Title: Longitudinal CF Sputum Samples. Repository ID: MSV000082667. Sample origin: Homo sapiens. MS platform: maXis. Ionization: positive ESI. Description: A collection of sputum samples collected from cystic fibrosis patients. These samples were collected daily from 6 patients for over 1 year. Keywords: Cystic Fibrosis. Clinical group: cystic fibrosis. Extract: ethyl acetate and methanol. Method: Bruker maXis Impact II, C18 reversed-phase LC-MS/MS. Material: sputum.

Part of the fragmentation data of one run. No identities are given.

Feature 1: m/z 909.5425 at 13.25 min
184.0727 | 35
226.9469 | 5
265.0114 | 6
283.0168 | 100
284.0170 | 5
286.9906 | 11
304.9959 | 4
369.1998 | 3
463.2288 | 3
627.5325 | 11
628.5281 | 14
629.5496 | 27
630.5515 | 7
649.5153 | 17
650.5024 | 3
651.5294 | 12
652.5252 | 4
768.4804 | 4
906.5153 | 5
906.7162 | 3
907.5257 | 22
909.5438 | 47

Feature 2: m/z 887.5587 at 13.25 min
184.0714 | 56
185.0755 | 6
203.1766 | 6
243.2052 | 7
283.0179 | 100
284.0266 | 7
341.3038 | 27
342.3187 | 6
361.2756 | 5
603.5323 | 8
606.5591 | 9
625.5095 | 11
626.5181 | 7
627.5345 | 72
628.5356 | 31
629.5432 | 20
629.5828 | 9
630.5507 | 9
883.5253 | 5
884.7404 | 6
885.5484 | 28
887.5556 | 20

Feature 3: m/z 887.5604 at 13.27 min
173.1236 | 3
184.0723 | 47
185.0730 | 6
267.2782 | 4
269.2240 | 4
283.0191 | 100
284.0200 | 4
341.3018 | 19
342.3050 | 10
538.2908 | 4
603.5302 | 5
604.5396 | 8
605.5373 | 9
606.5695 | 7
625.5140 | 6
627.5289 | 55
628.5336 | 22
629.5443 | 18
827.6197 | 3
883.7391 | 7
885.5461 | 29
887.5513 | 12

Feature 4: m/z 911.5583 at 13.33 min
184.0710 | 32
185.0493 | 10
214.1606 | 11
283.0156 | 100
297.2546 | 9
425.2080 | 12
577.2438 | 10
627.5424 | 18
628.5607 | 12
629.5443 | 14
630.5413 | 16
631.5583 | 21
649.5164 | 14
650.5156 | 25
653.5574 | 11
705.8397 | 12
718.8891 | 11
727.5957 | 10
907.5250 | 10
909.5450 | 39
909.7732 | 9
911.5557 | 47

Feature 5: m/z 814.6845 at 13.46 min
184.0723 | 100
185.0773 | 6
274.0921 | 8
275.0901 | 3
339.2892 | 4
366.1411 | 8
603.5332 | 4
627.5366 | 12
628.5348 | 4
629.5446 | 15
630.5507 | 5
630.6108 | 3
631.5582 | 6
657.2394 | 6
812.6248 | 4
814.6834 | 15

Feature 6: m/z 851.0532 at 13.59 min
136.0738 | 16
160.9654 | 16
185.0890 | 12
249.1605 | 17
277.1572 | 10
398.2456 | 11
566.1701 | 8
566.7831 | 8
605.5543 | 17
608.7927 | 9
644.3728 | 10
684.6460 | 11
705.6573 | 11
736.2633 | 13
757.4656 | 12
757.9241 | 10
765.4743 | 9
799.0292 | 9
808.0028 | 100
809.0122 | 8
847.4658 | 9
851.0568 | 16

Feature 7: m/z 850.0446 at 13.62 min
110.0709 | 22
184.1575 | 5
193.9976 | 6
257.1332 | 6
277.1418 | 9
280.8942 | 6
298.9204 | 6
299.2578 | 7
314.9340 | 7
629.5386 | 5
683.6841 | 6
710.8196 | 8
751.3916 | 6
752.8619 | 6
769.6949 | 7
774.7709 | 6
778.4450 | 6
784.4130 | 7
796.0876 | 8
805.9053 | 6
808.0001 | 100
808.9984 | 16
